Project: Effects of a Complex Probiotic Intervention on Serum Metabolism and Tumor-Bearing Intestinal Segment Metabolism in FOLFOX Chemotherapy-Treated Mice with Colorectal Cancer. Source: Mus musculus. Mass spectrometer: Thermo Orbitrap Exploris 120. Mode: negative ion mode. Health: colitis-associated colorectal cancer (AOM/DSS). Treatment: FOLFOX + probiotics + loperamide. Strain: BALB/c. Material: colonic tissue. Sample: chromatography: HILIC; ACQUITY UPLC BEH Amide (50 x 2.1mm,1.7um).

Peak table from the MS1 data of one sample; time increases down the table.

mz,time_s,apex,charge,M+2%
335.094,213,6.4e5,-,-
499.099,213,6.3e5,-,-
645.168,213,6.0e5,-,-
417.096,213,5.6e5,-,-
291.130,213,4.8e5,-,-
319.077,213,4.1e5,-,-
146.059,213,3.4e5,-,-
265.020,213,2.4e5,-,-
337.088,213,2.3e5,-,-
347.022,213,2.1e5,-,-
398.089,213,2.1e5,-,-
571.130,213,1.8e5,-,-
357.075,213,1.6e5,-,-
493.091,213,1.4e5,-,-
282.120,213,1.4e5,-,-
102.056,213,1.2e6,-,-
142.998,213,4.2e5,-,-
354.088,213,3.1e5,-,-
549.149,213,3.0e5,-,-
390.161,213,2.7e5,-,-
458.073,213,1.8e5,-,-
294.067,213,1.7e5,-,-
631.152,213,1.5e5,-,-
376.070,213,1.5e5,-,-
231.059,214,1.7e6,1,-
113.035,214,1.0e6,-,-
186.038,214,9.0e5,1,-
381.099,214,5.4e5,-,-
463.102,214,4.4e5,1,-
114.019,214,3.9e5,-,-
467.147,214,3.3e5,-,-
436.091,214,2.8e5,-,-
545.104,214,2.8e5,-,-
144.027,214,2.5e5,-,-
518.094,214,2.5e5,-,-
321.078,214,2.4e5,-,-
278.051,214,2.4e5,-,-
217.063,214,2.4e5,-,-
403.081,214,2.4e5,-,-
290.022,214,2.2e5,-,-
268.040,214,2.1e5,-,-
108.093,214,1.9e5,-,-
485.084,214,1.8e5,-,-
540.075,214,1.6e5,-,-
208.019,214,1.4e5,-,-
535.134,214,1.4e5,-,-
213.048,215,1.0e6,-,-
285.081,215,9.9e5,-,-
235.030,215,5.0e5,-,-
377.054,215,4.6e5,-,-
295.051,215,3.6e5,-,-
317.033,215,3.3e5,-,-
459.057,215,3.0e5,-,-
153.027,215,3.0e5,-,-
245.113,215,3.0e5,-,-
432.046,215,2.9e5,-,-
296.061,215,2.6e5,-,-
514.187,215,2.5e5,-,-
245.088,215,2.1e5,-,-
372.025,215,1.8e5,-,-
125.899,215,1.8e5,-,-
449.086,215,1.4e5,-,-
422.075,215,1.4e5,-,-
218.066,215,6.6e5,-,-
211.083,215,6.0e5,-,-
487.176,215,3.5e5,1,-
399.036,215,2.6e5,-,-
135.029,215,2.3e5,-,-
481.039,215,1.6e5,-,-
188.067,216,1.0e6,-,-
445.130,216,1.0e6,1,-
170.056,216,1.9e5,-,-
197.033,216,1.8e5,-,-
270.070,216,1.4e5,-,-
258.109,216,1.4e5,-,-
145.050,217,2.4e5,-,-
200.056,217,2.3e5,-,-
245.075,217,2.1e5,-,-
273.044,217,2.0e5,-,-
214.048,218,1.4e6,1,-
77.054,218,9.0e5,-,-
120.038,218,3.0e5,-,-
231.098,218,2.6e5,-,-
262.954,218,2.4e5,-,-
296.051,218,2.0e5,-,-
378.054,218,1.7e5,-,-
131.035,219,5.7e5,-,-
344.957,219,1.8e5,-,-
73.029,219,1.7e6,-,-
188.056,219,9.7e5,-,-
217.002,219,5.8e5,1,-
76.039,219,3.6e5,-,-
350.043,219,3.1e5,-,-
278.012,219,2.8e5,-,-
221.003,219,2.4e5,-,-
360.988,219,1.9e5,-,-
402.999,219,1.7e5,-,-
120.029,219,1.7e5,-,-
426.960,219,1.5e5,-,-
365.030,219,1.4e5,-,-
514.049,219,1.4e5,-,-
367.104,220,1.4e6,1,-
195.050,220,9.9e5,1,-
359.118,220,9.3e5,-,-
99.008,220,6.1e5,-,-
217.029,220,5.5e5,-,-
283.028,220,3.8e5,-,-
366.107,220,3.5e5,-,-
225.061,220,3.2e5,-,-
159.029,220,1.5e5,-,-
113.024,220,1.5e5,-,-
352.065,220,1.5e5,-,-
182.022,221,1.4e6,-,-
267.071,221,1.3e6,-,-
240.036,221,9.3e5,-,-
298.113,221,7.3e5,1,-
165.005,221,2.2e5,-,-
200.032,221,2.0e5,-,-
253.008,221,1.2e6,-,-
480.121,221,1.2e6,1,-
154.062,221,1.2e6,1,-
319.090,221,1.0e6,-,-
171.006,221,8.2e5,-,-
402.163,221,4.2e5,-,-
388.147,221,4.1e5,-,-
123.902,221,4.0e5,-,-
414.092,221,3.8e5,-,-
562.124,221,3.5e5,-,-
245.088,221,3.4e5,-,-
399.003,221,3.1e5,-,-
400.097,221,2.7e5,-,-
338.097,221,2.5e5,-,-
470.150,221,2.4e5,-,-
657.199,221,2.4e5,-,-
496.095,221,2.3e5,-,-
274.990,221,2.1e5,-,-
279.024,221,2.1e5,-,-
197.021,221,2.1e5,-,-
504.082,221,2.0e5,-,-
484.166,221,2.0e5,-,-
318.095,221,2.0e5,-,-
502.102,221,1.9e5,-,-
552.153,221,1.8e5,-,-
401.092,221,1.6e5,-,-
586.084,221,1.6e5,-,-
566.169,221,1.4e5,-,-
253.049,222,5.4e5,-,-
302.100,222,4.1e5,-,-
131.082,222,3.7e5,-,-
420.100,222,3.5e5,-,-
317.001,222,2.5e5,-,-
275.031,222,2.0e5,-,-
345.094,223,4.2e5,-,-
180.054,223,3.6e5,-,-
130.050,223,3.2e5,-,-
367.075,223,2.4e5,-,-
156.004,223,1.6e5,-,-
250.030,223,1.6e6,-,-
324.092,223,1.6e6,1,-
275.087,223,5.3e5,-,-
256.044,223,4.3e5,-,-
332.033,223,4.1e5,-,-
296.051,223,3.9e5,-,-
85.029,223,3.9e5,-,-
409.161,223,3.0e5,-,-
259.018,223,2.7e5,-,-
300.081,223,2.5e5,-,-
343.122,223,1.8e5,-,-
231.061,224,1.5e6,-,-
403.147,224,1.1e6,1,-
217.046,224,9.2e5,-,-
257.077,224,6.0e5,-,-
299.025,224,4.3e5,-,-
311.073,224,3.5e5,-,-
471.150,224,3.4e5,-,-
239.033,224,2.6e5,-,-
314.096,224,2.2e5,-,-
156.030,224,2.0e5,-,-
290.027,224,1.8e5,-,-
130.998,224,1.4e5,-,-
134.049,225,1.7e6,-,-
389.096,225,1.6e6,-,-
405.064,225,1.5e6,1,-
574.099,225,1.4e6,1,-
327.107,225,1.4e6,-,-
552.117,225,1.3e6,1,-
451.084,225,1.3e6,-,-
230.066,225,1.2e6,1,-
107.066,225,1.2e6,-,-
562.090,225,1.1e6,-,-
293.098,225,8.6e5,-,-
135.980,225,8.0e5,-,-
147.042,225,7.5e5,-,-
399.056,225,7.5e5,1,-
620.119,225,6.7e5,-,-
580.113,225,6.5e5,-,-
376.134,225,6.4e5,-,-
380.058,225,6.4e5,-,-
484.115,225,6.3e5,-,-
558.131,225,6.2e5,-,-
245.970,225,6.1e5,-,-
429.103,225,5.7e5,-,-
166.014,225,5.6e5,-,-
596.083,225,5.2e5,1,-
490.129,225,5.2e5,-,-
590.073,225,4.7e5,1,-
361.100,225,4.5e5,-,-
411.078,225,4.4e5,-,-
299.112,225,4.4e5,-,-
568.091,225,4.3e5,-,-
320.090,225,4.0e5,-,-
152.067,225,3.9e5,-,-
270.047,225,3.8e5,-,-
181.985,225,3.5e5,-,-
765.116,225,3.5e5,-,-
743.133,225,3.5e5,-,-
244.056,225,3.4e5,-,-
209.029,225,3.2e5,-,-
421.038,225,3.0e5,-,-
78.959,225,2.8e5,-,-
675.131,225,2.7e5,-,-
681.145,225,2.7e5,-,-
297.057,225,2.6e5,-,-
749.147,225,2.5e5,-,-
305.044,225,2.4e5,-,-
771.130,225,2.3e5,-,-
811.135,225,2.3e5,-,-
122.024,225,2.1e5,-,-
602.094,225,2.0e5,-,-
468.059,225,2.0e5,-,-
787.101,225,2.0e5,-,-
759.106,225,1.9e5,-,-
165.005,225,1.9e5,-,-
781.089,225,1.8e5,-,-
342.071,225,1.8e5,-,-
612.055,225,1.7e5,-,-
334.006,225,1.6e5,-,-
496.143,225,1.5e5,-,-
353.036,225,1.7e6,1,8
506.097,225,1.3e6,1,-
528.080,225,1.2e6,1,-
512.111,225,9.9e5,1,-
365.057,225,9.6e5,-,-
243.061,225,8.3e5,-,-
288.119,225,7.8e5,-,-
375.017,225,7.5e5,1,-
522.071,225,6.7e5,-,-
534.093,225,6.7e5,1,-
488.160,225,6.6e5,-,-
349.089,225,5.0e5,-,-
697.115,225,4.6e5,1,-
550.065,225,4.6e5,-,-
544.052,225,4.5e5,-,-
500.089,225,4.3e5,-,-
304.060,225,3.9e5,-,-
381.031,225,3.8e5,-,-
183.970,225,3.5e5,-,-
719.098,225,3.5e5,-,-
703.127,225,3.2e5,-,-
152.050,225,3.0e5,-,-
713.086,225,2.8e5,-,-
152.066,225,2.6e5,-,-
518.124,225,2.5e5,-,-
725.110,225,2.3e5,-,-
691.104,225,2.1e5,-,-
556.077,225,2.1e5,-,-
494.174,225,1.9e5,-,-
540.106,225,1.9e5,-,-
251.984,225,1.8e5,-,-
784.146,225,1.7e5,-,-
735.070,225,1.6e5,-,-
435.039,225,1.6e5,-,-
316.054,225,1.5e5,-,-
82.954,225,1.5e5,-,-
371.071,225,1.4e5,-,-
160.024,226,1.2e6,-,-
228.048,226,9.0e5,-,-
237.036,226,7.3e5,-,-
266.004,226,6.6e5,-,-
357.005,226,5.2e5,-,-
253.004,226,4.8e5,-,-
422.039,226,4.6e5,-,-
197.067,226,4.0e5,-,-
404.103,226,3.2e5,-,-
444.022,226,2.4e5,-,-
234.062,226,2.1e5,-,-
272.017,226,2.0e5,-,-
438.013,226,1.8e5,-,-
428.053,226,1.8e5,-,-
457.020,226,1.7e5,-,-
228.036,226,1.6e5,-,-
244.022,226,1.6e5,-,-
268.978,226,1.5e5,-,-
287.985,226,1.4e5,-,-
492.082,227,5.8e5,-,-
331.043,227,2.5e5,-,-
530.037,227,1.9e5,-,-
259.056,227,1.6e5,-,-
323.046,227,1.6e6,-,-
307.078,227,1.3e6,-,-
345.027,227,7.1e5,-,-
456.083,227,7.0e5,-,-
478.066,227,5.7e5,-,-
317.038,227,5.4e5,-,-
229.011,227,4.7e5,-,-
339.020,227,4.5e5,-,-
329.060,227,4.4e5,-,-
369.066,227,3.9e5,-,-
247.093,227,3.9e5,-,-
361.002,227,3.5e5,-,-
500.048,227,3.3e5,-,-
494.040,227,3.2e5,-,-
472.058,227,2.9e5,-,-
462.097,227,2.4e5,-,-
655.067,227,2.3e5,-,-
633.084,227,2.2e5,-,-
351.042,227,2.0e5,-,-
516.021,227,1.6e5,-,-
484.080,227,1.5e5,-,-
309.030,228,1.4e6,-,-
442.068,228,1.0e6,1,-
303.022,228,9.1e5,-,-
325.005,228,4.4e5,1,109
321.062,228,4.0e5,1,-
372.026,228,3.4e5,-,-
458.042,228,3.3e5,-,-
302.098,228,2.7e5,-,-
480.024,228,2.3e5,-,-
302.109,228,2.2e5,-,-
619.069,228,1.9e5,-,-
265.067,228,1.9e5,-,-
394.008,228,1.7e5,-,-
635.042,228,1.4e5,-,-
314.964,229,1.5e6,1,-
508.015,229,1.3e6,-,-
203.030,229,1.2e6,-,-
235.991,229,1.1e6,-,-
374.977,229,1.0e6,-,-
529.997,229,9.7e5,-,-
196.985,229,7.2e5,-,-
510.011,229,7.1e5,-,-
154.012,229,7.1e5,-,-
376.974,229,5.9e5,-,-
531.993,229,5.1e5,-,-
378.973,229,4.7e5,-,-
136.964,229,4.4e5,-,-
71.014,229,4.4e5,-,-
313.968,229,4.0e5,-,-
288.032,229,3.9e5,1,-
522.031,229,3.8e5,-,-
533.993,229,3.6e5,-,-
551.979,229,3.5e5,-,-
279.034,229,2.9e5,-,-
247.970,229,2.9e5,-,-
553.975,229,2.8e5,-,-
523.988,229,2.7e5,-,-
275.021,229,2.7e5,-,-
231.954,229,2.2e5,-,-
524.027,229,2.0e5,-,-
237.987,229,2.0e5,-,-
320.986,229,1.8e5,-,-
544.012,229,1.6e5,-,-
246.042,229,1.6e5,-,-
270.001,229,1.5e5,-,-
416.115,229,1.5e5,-,-
273.036,229,1.4e5,-,-
192.022,229,1.4e5,-,-
233.077,229,4.3e5,-,-
245.077,229,2.5e5,-,-
565.090,229,2.1e5,-,-
331.012,230,7.3e5,1,-
214.032,230,6.2e5,1,-
229.997,230,1.4e5,-,-
236.014,231,1.6e6,1,-
251.988,231,8.4e5,1,7
346.986,231,3.9e5,-,-
238.989,231,3.1e5,-,-
333.991,231,2.9e5,-,-
160.061,231,2.6e5,-,-
214.020,231,2.2e5,-,-
190.035,231,2.0e5,-,-
428.990,231,1.7e5,-,-
318.017,231,5.1e5,1,-
217.991,231,3.0e5,-,-
256.129,231,2.6e5,-,-
400.020,231,1.7e5,-,-
415.992,231,1.6e5,-,-
254.963,231,1.4e5,-,-
217.082,232,6.2e5,-,-
244.007,232,3.1e5,-,-
305.022,232,2.0e5,-,-
359.167,232,1.5e5,-,-
386.031,233,4.0e5,-,-
264.108,233,3.6e5,-,-
501.074,233,1.5e5,-,-
198.017,233,3.4e5,-,-
223.019,233,2.6e5,-,-
428.058,233,2.3e5,-,-
306.075,234,4.5e5,-,-
240.870,234,2.1e5,-,-
